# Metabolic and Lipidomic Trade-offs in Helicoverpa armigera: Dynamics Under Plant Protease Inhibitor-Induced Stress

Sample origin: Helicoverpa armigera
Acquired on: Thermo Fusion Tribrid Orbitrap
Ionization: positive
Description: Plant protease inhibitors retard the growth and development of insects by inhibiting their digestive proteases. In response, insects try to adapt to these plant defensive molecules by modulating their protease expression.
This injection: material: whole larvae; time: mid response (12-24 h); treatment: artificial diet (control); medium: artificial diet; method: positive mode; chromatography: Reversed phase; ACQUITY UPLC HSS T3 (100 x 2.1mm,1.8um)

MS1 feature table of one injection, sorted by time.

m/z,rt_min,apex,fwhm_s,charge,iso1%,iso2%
627.5150,9.35,1.0e5,13,-,-,-
470.3808,9.35,8.5e4,11,-,-,-
366.3704,9.35,6.8e4,13,-,-,-
890.5442,9.35,5.4e4,13,-,-,-
715.5340,9.35,5.4e4,15,-,-,-
876.5543,9.38,1.1e6,24,1,54,17
368.3861,9.38,7.5e5,13,1,24,-
631.4763,9.38,2.5e5,13,1,39,-
881.5098,9.38,2.5e5,24,1,53,-
615.3642,9.38,2.1e5,32,1,54,-
697.5679,9.38,2.0e5,22,1,48,-
590.4732,9.38,1.6e5,41,-,-,-
903.4912,9.38,1.3e5,21,1,46,-
990.6606,9.38,8.5e4,13,1,79,-
724.4857,9.38,7.9e4,19,-,-,-
692.5613,9.38,6.6e4,28,-,-,-
971.4777,9.38,5.8e4,9,-,-,-
535.3937,9.38,5.3e4,11,-,-,-
421.3260,9.38,4.9e4,34,-,-,-
293.2455,9.38,4.6e4,56,-,-,-
647.4819,9.42,5.8e5,15,1,44,-
635.5204,9.42,3.3e5,22,1,38,-
726.5028,9.42,2.0e5,21,1,42,-
482.5264,9.42,7.9e4,11,-,-,-
564.4585,9.42,6.9e4,22,-,-,-
578.5084,9.42,6.7e4,15,-,-,-
379.2565,9.42,6.2e4,11,-,-,-
395.3856,9.45,8.8e5,13,1,28,-
661.5240,9.45,8.0e5,15,1,45,-
650.5316,9.45,6.1e5,15,1,37,-
615.4947,9.45,5.5e5,13,1,40,-
642.5264,9.45,4.1e5,17,1,39,-
822.5569,9.45,4.1e5,21,1,55,-
691.4868,9.45,2.7e5,24,1,41,-
417.3675,9.45,2.3e5,13,1,27,-
622.5004,9.45,1.9e5,22,1,36,-
653.5306,9.45,1.9e5,24,1,38,-
611.5050,9.45,1.3e5,17,-,-,-
671.4615,9.45,1.2e5,13,1,51,-
720.5365,9.45,1.2e5,9,-,-,-
608.5214,9.45,8.8e4,15,-,-,-
581.4502,9.45,8.1e4,13,-,-,-
414.4278,9.45,6.8e4,15,-,-,-
725.4912,9.45,6.5e4,9,-,-,-
261.2195,9.45,6.1e4,22,-,-,-
439.4229,9.45,4.7e4,11,-,-,-
621.5158,9.48,7.9e5,17,1,38,9
622.5365,9.48,7.8e5,21,1,39,7
766.5334,9.48,6.7e5,17,1,42,9
691.5339,9.48,6.0e5,13,1,42,-
596.5116,9.48,5.7e5,13,1,16,-
695.5055,9.48,4.1e5,17,1,35,-
615.4348,9.48,3.8e5,24,-,-,-
621.4429,9.48,3.7e5,26,-,-,-
1175.9332,9.48,1.8e5,8,1,63,-
689.4297,9.48,1.6e5,21,-,-,-
678.5625,9.48,1.3e5,13,-,-,-
698.5887,9.48,1.2e5,24,1,60,-
757.4168,9.48,1.2e5,15,-,-,-
448.4119,9.48,7.9e4,9,-,-,-
628.4588,9.48,7.9e4,17,-,-,-
419.3490,9.48,7.8e4,11,-,-,-
568.4539,9.48,7.2e4,9,-,-,-
440.4432,9.48,6.9e4,9,-,-,-
763.4930,9.48,6.6e4,9,-,-,-
762.5595,9.48,6.5e4,13,-,-,-
683.5065,9.48,5.9e4,13,-,-,-
613.4189,9.48,5.8e4,9,-,-,-
572.4844,9.48,5.7e4,22,-,-,-
597.4850,9.48,5.4e4,11,-,-,-
281.2455,9.48,4.8e4,65,-,-,-
686.4714,9.51,8.7e5,15,1,42,-
709.5685,9.51,2.3e5,32,-,-,-
731.5501,9.51,8.9e4,11,-,-,-
949.4053,9.51,8.7e4,15,-,-,-
708.4540,9.51,8.1e4,15,-,-,-
601.5195,9.51,5.7e4,13,-,-,-
620.5047,9.51,5.2e4,11,-,-,-
976.7390,9.54,1.6e5,15,1,66,-
291.1935,9.54,5.8e4,17,-,-,-
596.4840,9.54,5.0e4,13,-,-,-
762.5231,9.57,7.7e5,17,1,47,-
613.6203,9.57,1.2e5,17,-,-,-
794.5286,9.57,1.0e5,11,-,-,-
683.4927,9.57,1.0e5,11,-,-,-
577.4411,9.57,6.0e4,34,-,-,-
788.5383,9.60,9.1e5,21,1,46,-
631.4885,9.60,8.8e5,20,1,49,-
573.4452,9.60,6.2e5,26,1,48,-
783.5681,9.60,4.6e5,30,-,-,-
405.2720,9.60,4.5e5,13,1,32,-
613.4791,9.60,4.2e5,15,-,-,-
784.5806,9.60,4.0e5,56,-,-,-
750.4997,9.60,4.0e5,11,1,39,-
818.5856,9.60,3.1e5,15,1,36,-
661.5105,9.60,2.8e5,13,1,32,-
482.4900,9.60,2.8e5,13,-,-,-
412.4120,9.60,2.6e5,22,1,34,-
669.4451,9.60,2.5e5,15,1,52,-
627.4556,9.60,2.3e5,21,-,-,-
614.5681,9.60,2.1e5,15,-,-,-
741.5215,9.60,2.0e5,15,-,-,-
573.4844,9.60,1.9e5,15,-,-,-
793.4934,9.60,1.7e5,17,-,-,-
759.5679,9.60,1.7e5,35,-,-,-
545.4135,9.60,1.6e5,17,-,-,-
771.5118,9.60,1.5e5,17,-,-,-
523.4325,9.60,1.5e5,39,-,-,-
676.5305,9.60,1.4e5,15,-,-,-
806.4885,9.60,1.3e5,17,1,81,-
561.4456,9.60,8.9e4,24,-,-,-
489.8131,9.60,6.5e4,26,-,-,-
533.4532,9.63,4.2e5,21,-,-,-
319.2821,9.63,3.1e5,418,-,-,-
447.1135,9.63,3.0e5,9,-,-,-
707.4898,9.63,2.5e5,17,-,-,-
599.4999,9.63,2.5e5,35,1,47,-
651.5263,9.63,2.4e5,13,1,42,-
745.4967,9.63,2.0e5,17,-,-,-
552.4676,9.63,1.8e5,13,-,-,-
785.5390,9.63,1.7e5,11,-,-,-
467.2985,9.63,1.7e5,11,-,-,-
511.3246,9.63,1.6e5,49,-,-,-
595.4296,9.63,1.6e5,33,-,-,-
521.4532,9.63,1.3e5,21,-,-,-
284.3292,9.63,1.3e5,124,-,-,-
299.2559,9.63,1.2e5,18,-,-,-
784.5075,9.67,8.9e5,24,1,52,-
733.5057,9.67,5.6e5,11,1,53,-
277.2142,9.67,5.1e5,58,-,-,-
605.4713,9.67,4.0e5,22,1,40,-
703.5339,9.67,3.4e5,15,-,-,-
533.3369,9.67,2.6e5,17,-,-,-
202.0762,9.67,2.3e5,7,-,-,-
616.4380,9.67,2.0e5,20,-,-,-
305.2665,9.67,2.0e5,162,-,-,-
434.3938,9.67,1.8e5,7,-,-,-
664.4531,9.67,1.7e5,101,-,-,-
710.5717,9.67,1.2e5,24,-,-,-
337.2711,9.67,1.2e5,17,-,-,-
438.3762,9.67,1.2e5,15,-,-,-
275.1986,9.67,9.1e4,26,-,-,-
339.2871,9.67,9.0e4,20,-,-,-
269.2091,9.67,8.1e4,30,-,-,-
762.5018,9.70,1.1e6,13,1,51,11
1045.9754,9.70,3.0e5,7,1,59,-
801.4924,9.70,2.1e5,9,-,-,-
622.4461,9.70,1.8e5,26,-,-,-
734.4685,9.70,1.3e5,13,-,-,-
657.5026,9.73,1.0e6,11,1,49,-
782.5646,9.73,7.0e5,46,-,-,-
699.5394,9.73,5.5e5,13,1,43,-
613.4401,9.73,4.3e5,13,1,48,-
602.4041,9.73,3.8e5,15,-,-,-
516.4368,9.73,2.8e5,15,-,-,-
772.5441,9.73,2.8e5,17,-,-,-
534.4564,9.73,1.7e5,24,-,-,-
547.4688,9.73,1.3e5,15,-,-,-
716.5182,9.76,9.7e5,20,1,51,-
608.4847,9.76,6.4e5,13,1,42,-
509.0763,9.76,3.1e5,9,-,-,-
620.5209,9.76,3.1e5,22,-,-,-
515.9600,9.76,3.1e5,9,-,-,-
619.4871,9.76,2.4e5,26,-,-,-
566.4739,9.76,2.3e5,48,-,-,-
549.4476,9.76,2.2e5,15,-,-,-
571.4289,9.76,2.1e5,15,-,-,-
651.5139,9.76,2.0e5,8,-,-,-
619.5007,9.76,1.7e5,35,-,-,-
619.4295,9.76,1.4e5,8,-,-,-
555.3503,9.76,1.1e5,54,-,-,-
312.1630,9.76,8.7e4,32,-,-,-
543.3989,9.76,8.4e4,22,-,-,-
603.4558,9.79,2.0e5,17,-,-,-
475.3862,9.79,1.9e5,13,-,-,-
611.5037,9.79,1.5e5,11,-,-,-
587.4618,9.79,1.2e5,20,-,-,-
542.4741,9.79,1.2e5,22,-,-,-
427.3752,9.82,6.7e5,13,-,-,-
677.5285,9.82,6.6e5,9,-,-,-
469.3253,9.82,5.1e5,17,-,-,-
942.8422,9.82,4.7e5,8,-,-,-
700.5143,9.82,3.9e5,15,1,52,-
758.5643,9.82,3.7e5,39,-,-,-
598.5002,9.82,3.7e5,17,-,-,-
366.3705,9.82,1.8e5,15,-,-,-
307.1883,9.82,9.0e4,22,-,-,-
672.5729,9.85,4.7e5,8,-,-,-
652.5471,9.85,3.9e5,22,-,-,-
565.4787,9.85,3.3e5,15,-,-,-
496.5055,9.85,2.7e5,19,-,-,-
296.2279,9.85,2.7e5,11,-,-,-
785.5838,9.85,2.6e5,39,-,-,-
655.4736,9.85,2.3e5,13,-,-,-
475.3751,9.85,2.1e5,11,-,-,-
597.4831,9.85,2.1e5,11,-,-,-
787.5979,9.85,2.0e5,15,-,-,-
540.4582,9.85,1.9e5,31,-,-,-
263.2350,9.85,1.8e5,22,-,-,-
603.4084,9.85,1.8e5,11,-,-,-
